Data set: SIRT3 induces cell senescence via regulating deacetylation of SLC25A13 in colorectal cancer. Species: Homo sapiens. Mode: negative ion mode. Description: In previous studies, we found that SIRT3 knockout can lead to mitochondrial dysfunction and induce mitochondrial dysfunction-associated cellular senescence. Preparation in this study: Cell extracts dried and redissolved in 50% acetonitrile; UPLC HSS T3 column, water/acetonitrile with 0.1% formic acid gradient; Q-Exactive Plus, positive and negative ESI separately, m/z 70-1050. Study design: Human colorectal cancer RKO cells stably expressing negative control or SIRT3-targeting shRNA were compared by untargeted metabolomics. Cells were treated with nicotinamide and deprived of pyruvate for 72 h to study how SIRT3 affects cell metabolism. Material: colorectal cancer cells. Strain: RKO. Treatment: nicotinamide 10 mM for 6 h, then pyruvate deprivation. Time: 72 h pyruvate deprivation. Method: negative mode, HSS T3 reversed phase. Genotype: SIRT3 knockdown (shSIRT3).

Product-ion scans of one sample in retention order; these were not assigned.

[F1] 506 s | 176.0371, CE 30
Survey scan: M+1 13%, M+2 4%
70.028 : 41
84.044 : 365
98.023 : 999
128.033 : 988
132.047 : 55
176.037 : 755

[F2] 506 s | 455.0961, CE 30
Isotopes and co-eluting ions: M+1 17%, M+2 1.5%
78.957 : 457
96.968 : 999
199.000 : 167
213.015 : 158
241.072 : 58
255.088 : 100
455.096 : 357

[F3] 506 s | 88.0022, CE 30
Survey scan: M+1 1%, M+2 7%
59.012 : 386
60.991 : 999
71.012 : 737
88.002 : 451

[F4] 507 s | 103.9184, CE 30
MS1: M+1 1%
59.012 : 24
72.991 : 70
74.023 : 7
75.007 : 63
87.924 : 32
103.918 : 999

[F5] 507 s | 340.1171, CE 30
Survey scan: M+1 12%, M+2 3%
61.987 : 999
146.937 : 63

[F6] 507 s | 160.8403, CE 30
59.012 : 143
61.987 : 67
71.012 : 84
73.028 : 127
81.033 : 27
83.012 : 31
85.028 : 157
87.007 : 31
89.023 : 98
113.022 : 25
131.033 : 117
134.034 : 51
143.864 : 61
160.840 : 999

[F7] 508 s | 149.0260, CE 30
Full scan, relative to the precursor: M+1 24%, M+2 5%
65.013 : 53
68.032 : 517
81.044 : 43
92.927 : 75
101.023 : 297
106.039 : 69
108.043 : 43
121.028 : 332
122.023 : 49
123.018 : 53
133.014 : 73
134.022 : 73
149.026 : 999

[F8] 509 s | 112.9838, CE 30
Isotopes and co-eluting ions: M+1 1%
68.994 : 999
69.033 : 52
71.023 : 52
72.007 : 47
85.028 : 71
86.023 : 61
96.007 : 81
112.984 : 50

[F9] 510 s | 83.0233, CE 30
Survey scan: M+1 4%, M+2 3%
66.957 : 16
83.023 : 999

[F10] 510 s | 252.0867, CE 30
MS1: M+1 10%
61.987 : 111
88.039 : 553
103.918 : 177
106.942 : 53
107.048 : 52
118.942 : 24
119.048 : 122
136.075 : 47
146.044 : 120
163.038 : 51
180.065 : 69
208.096 : 197
252.087 : 999

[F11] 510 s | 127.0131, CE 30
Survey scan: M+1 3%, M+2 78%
78.998 : 51
82.028 : 254
83.048 : 51
84.044 : 98
85.039 : 328
86.023 : 219
98.014 : 54
127.013 : 999

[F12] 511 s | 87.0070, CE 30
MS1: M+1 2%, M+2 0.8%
59.012 : 38
72.991 : 22
77.878 : 19
87.007 : 999

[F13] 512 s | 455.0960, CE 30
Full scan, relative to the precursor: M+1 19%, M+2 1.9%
78.957 : 430
96.968 : 999
199.000 : 134
213.016 : 115
241.072 : 55
255.088 : 91
455.096 : 275

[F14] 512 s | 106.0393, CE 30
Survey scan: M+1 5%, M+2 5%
64.005 : 31
64.018 : 108
65.013 : 288
65.997 : 120
79.029 : 14
87.924 : 71
103.918 : 25
106.039 : 999

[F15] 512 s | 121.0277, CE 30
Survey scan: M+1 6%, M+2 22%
65.997 : 11
66.033 : 13
67.028 : 16
79.028 : 22
82.015 : 12
93.033 : 8
94.028 : 168
95.023 : 9
108.020 : 12
121.028 : 999

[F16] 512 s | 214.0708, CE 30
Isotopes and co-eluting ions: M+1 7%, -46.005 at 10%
61.987 : 138
122.892 : 692
124.039 : 42
126.054 : 117
168.886 : 153
170.044 : 76
186.896 : 999

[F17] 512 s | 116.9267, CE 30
59.012 : 37
71.049 : 37
73.028 : 737
74.023 : 59
90.008 : 32
99.007 : 72
99.924 : 168
116.927 : 999

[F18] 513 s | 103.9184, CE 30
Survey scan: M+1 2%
59.012 : 20
64.017 : 6
72.991 : 67
74.023 : 8
75.007 : 65
87.924 : 38
103.918 : 999

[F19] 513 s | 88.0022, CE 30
59.012 : 443
60.991 : 164
71.012 : 999
88.002 : 561

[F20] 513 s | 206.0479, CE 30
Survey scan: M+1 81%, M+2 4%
61.987 : 346
79.956 : 162
85.928 : 154
86.023 : 679
98.059 : 924
101.923 : 288
114.018 : 142
125.872 : 305
142.049 : 687
157.861 : 233
162.981 : 295
164.037 : 599
191.024 : 382
206.048 : 999

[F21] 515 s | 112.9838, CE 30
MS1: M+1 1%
68.994 : 999
69.033 : 51
85.028 : 64
86.023 : 42
96.007 : 43
112.984 : 47

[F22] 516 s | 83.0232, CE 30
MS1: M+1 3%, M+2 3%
66.957 : 20
68.937 : 7
83.023 : 999

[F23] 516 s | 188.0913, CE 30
61.987 : 190
99.924 : 83
99.947 : 112
100.075 : 41
100.952 : 269
115.919 : 60
116.070 : 88
141.866 : 999
143.937 : 82
144.101 : 132
144.941 : 92
144.958 : 108
159.877 : 576
188.091 : 523

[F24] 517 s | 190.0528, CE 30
58.957 : 55
87.924 : 54
101.950 : 59
102.947 : 999
143.863 : 158
146.937 : 330
161.874 : 65

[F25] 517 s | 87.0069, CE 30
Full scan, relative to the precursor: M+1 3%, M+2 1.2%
67.591 : 17
69.300 : 34
69.304 : 43
83.148 : 19
87.007 : 999

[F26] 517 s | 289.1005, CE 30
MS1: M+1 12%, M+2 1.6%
77.983 : 134
80.963 : 999
103.918 : 490
121.990 : 207
157.076 : 251
157.096 : 150
171.091 : 243
177.912 : 594
199.800 : 146
199.946 : 132
201.087 : 139
221.901 : 133
244.010 : 247
245.989 : 246

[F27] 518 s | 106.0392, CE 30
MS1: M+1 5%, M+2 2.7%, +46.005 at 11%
64.005 : 36
64.017 : 95
65.013 : 280
65.997 : 110
87.924 : 61
103.918 : 32
106.039 : 999

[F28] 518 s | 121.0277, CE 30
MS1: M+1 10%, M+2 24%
65.997 : 11
66.033 : 12
67.028 : 10
79.028 : 16
82.015 : 9
94.028 : 170
95.023 : 9
108.020 : 10
121.028 : 999

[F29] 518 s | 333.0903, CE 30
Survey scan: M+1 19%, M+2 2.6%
65.896 : 274
104.033 : 999
114.054 : 415
129.054 : 292
130.085 : 367
130.874 : 255
143.937 : 433
145.079 : 303
171.077 : 327
172.841 : 463
201.065 : 303
278.194 : 264
302.287 : 258

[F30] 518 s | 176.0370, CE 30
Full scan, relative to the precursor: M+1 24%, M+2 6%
98.059 : 999
99.062 : 56
99.924 : 92
118.898 : 53
134.034 : 67
149.034 : 52
176.034 : 192
